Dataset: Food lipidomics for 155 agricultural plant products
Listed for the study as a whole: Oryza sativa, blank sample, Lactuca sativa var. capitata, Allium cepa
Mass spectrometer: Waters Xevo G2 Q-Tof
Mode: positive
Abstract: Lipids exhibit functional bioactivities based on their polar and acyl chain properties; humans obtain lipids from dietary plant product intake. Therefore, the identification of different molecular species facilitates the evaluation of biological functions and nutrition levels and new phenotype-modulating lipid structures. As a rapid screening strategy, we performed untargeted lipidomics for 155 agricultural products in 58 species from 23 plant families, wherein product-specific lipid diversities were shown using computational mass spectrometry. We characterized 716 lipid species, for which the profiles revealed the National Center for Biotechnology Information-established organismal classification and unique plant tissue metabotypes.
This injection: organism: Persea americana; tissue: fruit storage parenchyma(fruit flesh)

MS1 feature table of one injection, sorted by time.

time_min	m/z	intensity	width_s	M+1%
8.06	871.9992	1.8e3	9	-
8.06	949.8002	1.3e3	15	-
8.06	958.8020	7.5e2	19	-
8.06	171.1467	6.4e2	40	-
8.09	986.8456	2.5e3	11	89
8.09	768.7019	2.2e3	11	-
8.12	836.7578	1.6e3	8	-
8.12	925.7995	1.4e3	17	-
8.12	869.6979	5.4e2	21	-
8.16	950.8285	3.1e3	8	-
8.19	891.7813	2.9e3	19	-
8.19	549.4871	2.5e3	9	-
8.19	931.8154	1.2e3	17	-
8.19	782.7190	1.0e3	11	-
8.23	575.4991	3.6e3	15	-
8.23	962.8167	2.2e3	17	-
8.23	845.7205	1.4e3	11	-
8.23	848.9946	1.4e3	13	-
8.23	832.5972	5.5e2	21	-
8.27	962.8383	4.0e3	13	-
8.27	976.8443	4.0e3	13	-
8.27	937.6255	3.8e3	11	-
8.27	829.7281	2.2e3	11	-
8.27	846.1822	2.2e3	11	-
8.27	917.7929	1.9e3	11	-
8.27	888.6723	1.1e3	11	-
8.27	964.8472	7.2e2	13	-
8.30	930.8007	1.6e3	15	-
8.30	574.4905	8.6e2	9	-
8.30	957.7952	7.7e2	17	-
8.30	958.8273	7.1e2	21	-
8.34	873.4976	2.0e3	8	-
8.37	988.8546	3.5e3	10	-
8.37	1002.8659	3.1e3	11	83
8.37	855.7449	1.7e3	15	-
8.37	872.2385	1.6e3	11	-
8.37	875.5197	1.6e3	8	-
8.37	990.8544	1.0e3	11	-
8.37	601.5181	9.6e2	15	-
8.37	970.8515	6.8e2	13	-
8.41	943.8167	1.9e3	11	63
8.41	972.8340	1.5e3	19	-
8.41	871.8425	7.9e2	11	-
8.44	920.8267	2.8e3	17	61
8.44	983.8452	1.1e3	11	-
8.48	926.8183	3.0e3	15	63
8.48	391.2851	1.5e3	11	-
8.48	949.8378	6.9e2	13	-
8.52	893.8006	1.5e3	15	-
8.55	904.7994	6.9e2	11	-
8.58	577.5170	3.5e3	8	-
8.58	964.8517	3.2e3	10	68
8.58	978.8666	3.1e3	15	-
8.58	940.6368	2.0e3	6	-
8.58	936.8255	8.1e2	10	-
8.58	973.8488	7.2e2	19	-
8.58	932.8521	6.0e2	11	-
8.62	932.8110	8.1e2	12	-
8.62	980.8694	6.0e2	19	-
8.69	965.6551	3.6e3	11	-
8.69	990.8650	3.4e3	15	-
8.69	1004.8778	2.8e3	11	-
8.69	963.6538	2.8e3	11	-
8.69	860.0322	9.2e2	13	-
8.69	604.5259	8.8e2	13	-
8.73	876.9924	1.9e3	11	-
8.73	945.8210	1.5e3	15	-
8.73	958.8433	1.3e3	17	-
8.73	876.2325	1.3e3	11	-
8.77	686.6496	9.9e2	9	-
8.77	959.8274	9.1e2	23	-
8.80	991.6712	3.9e3	8	-
8.80	1016.8834	3.8e3	8	-
8.80	1030.9013	2.7e3	10	-
8.83	984.8554	1.7e3	8	94
8.83	658.6494	1.4e3	8	-
8.83	955.8496	4.0e2	13	-
8.87	391.2798	2.6e3	10	28
8.87	872.7743	2.0e3	15	-
8.87	170.1289	1.7e3	30	-
8.87	921.7244	1.6e3	8	-
8.87	188.9595	1.3e3	13	-
8.87	847.7621	1.3e3	15	-
8.87	147.9306	8.4e2	23	-
8.87	190.9600	8.0e2	8	-
8.87	228.1968	7.3e2	15	-
8.87	933.8292	5.0e2	6	-
8.90	419.3122	2.4e3	10	-
8.90	950.8615	7.4e2	15	-
8.94	975.8758	3.4e3	8	-
8.94	921.8350	2.1e3	13	-
8.94	934.8360	1.8e3	8	-
8.94	147.9355	9.7e2	19	-
8.94	908.8130	5.9e2	19	-
8.97	966.8632	4.0e3	11	-
8.97	974.8536	1.8e3	28	-
8.97	962.8539	4.5e2	15	-
9.01	967.6642	3.0e3	8	53
9.01	882.7483	9.6e2	19	-
9.01	994.8579	4.6e2	15	-
9.04	876.4277	3.8e3	11	-
9.04	1006.8893	2.7e3	11	-
9.04	1008.9075	8.8e2	9	-
9.04	960.8541	8.6e2	23	-
9.04	964.8561	5.4e2	13	-
9.04	887.8412	4.1e2	13	-
9.08	992.8840	2.8e3	13	57
9.08	947.8430	1.2e3	17	-
9.08	993.9037	1.1e3	17	-
9.11	903.5241	2.1e3	13	-
9.11	1018.8709	1.1e3	22	-
9.11	1001.8977	8.3e2	11	-
9.15	1032.9203	2.5e3	11	72
9.15	992.6934	1.7e3	9	-
9.15	981.8586	1.4e3	9	44
9.15	991.7200	1.2e3	13	-
9.15	901.8943	8.1e2	10	-
9.15	975.8588	5.7e2	17	-
9.15	1015.9021	3.8e2	16	-
9.19	972.8551	3.3e3	14	-
9.19	993.6837	3.2e3	9	-
9.19	1019.9012	2.5e3	11	34
9.19	986.8659	1.9e3	9	75
9.19	904.2940	1.4e3	11	-
9.19	947.8212	1.2e3	12	-
9.19	838.7832	5.9e2	19	-
9.19	820.7350	5.1e2	10	-
9.19	898.7403	3.3e2	23	-
9.22	959.8566	1.4e3	13	-
9.22	188.9593	1.1e3	18	-
9.25	848.7665	4.0e3	22	77
9.25	908.7809	3.5e3	16	-
9.25	923.7522	2.1e3	10	72
9.25	942.8623	1.0e3	15	-
9.25	171.1537	5.6e2	18	-
9.25	716.5284	3.1e2	12	-
9.29	933.7899	4.1e3	11	-
9.29	901.8015	1.9e3	21	-
9.29	942.8318	1.2e3	11	-
9.29	410.3854	8.6e2	9	-
9.29	690.5043	4.8e2	12	-
9.29	421.3234	4.4e2	12	-
9.32	896.7808	1.8e3	15	-
9.32	420.3141	1.6e3	13	-
9.32	881.7533	1.4e3	12	-
9.32	870.7642	6.6e2	12	-
9.34	170.1308	1.7e3	23	19
9.34	906.8015	9.9e2	5	-
9.34	124.0783	3.3e2	13	-
9.34	111.0921	3.2e2	12	-
9.34	416.3850	3.2e2	17	-
9.37	977.8863	2.9e3	5	-
9.37	954.8423	1.8e3	7	79
9.37	873.7628	1.1e3	14	-
9.37	118.0865	1.1e3	26	-
9.37	114.0931	1.0e3	9	-
9.37	957.8596	9.5e2	19	-
9.37	822.7544	8.0e2	25	44
9.37	450.3238	3.7e2	11	-
9.40	978.8643	3.1e3	11	52
9.40	686.6837	8.3e2	4	-
9.40	889.7932	7.5e2	7	-
9.40	279.1621	6.2e2	21	-
9.40	128.1078	5.7e2	15	-
9.40	151.0966	4.1e2	11	-
9.40	229.1973	3.2e2	14	-
9.42	872.7674	1.3e3	49	-
9.42	427.3772	1.1e3	15	28
9.42	748.6856	8.7e2	11	-
9.42	825.7739	4.1e2	17	-
9.42	142.9387	3.2e2	6	-
9.43	409.3824	3.7e3	12	27
9.43	875.7828	2.2e3	24	-
9.43	689.6202	1.3e3	6	-
9.43	149.0251	6.4e2	19	-
9.43	433.3235	6.1e2	6	-
9.43	1044.9326	5.9e2	10	-
9.43	722.6521	5.5e2	10	-
9.43	823.7415	5.2e2	11	-
9.43	1030.9302	4.8e2	23	-
9.43	808.7347	4.5e2	10	-
9.47	900.7739	2.1e3	11	-
9.47	894.8219	1.9e3	13	-
9.47	962.8595	6.3e2	14	-
9.47	964.8663	4.7e2	8	-
9.47	504.3225	4.5e2	15	-
9.50	994.8984	1.6e3	8	-
9.50	862.7845	4.9e2	12	-
9.54	918.8468	3.6e3	10	-
9.54	720.6643	2.6e3	12	61
9.54	1020.9076	2.3e3	12	22
9.54	849.7856	2.2e3	15	-
9.54	904.6119	1.8e3	11	-
9.54	988.8820	7.9e2	15	-
9.54	866.8384	3.5e2	13	-
9.57	974.8742	2.6e3	13	76
9.57	925.7638	1.5e3	13	-
9.57	960.8689	1.1e3	14	76
9.57	983.8832	7.8e2	8	-
9.57	989.9097	6.4e2	12	84
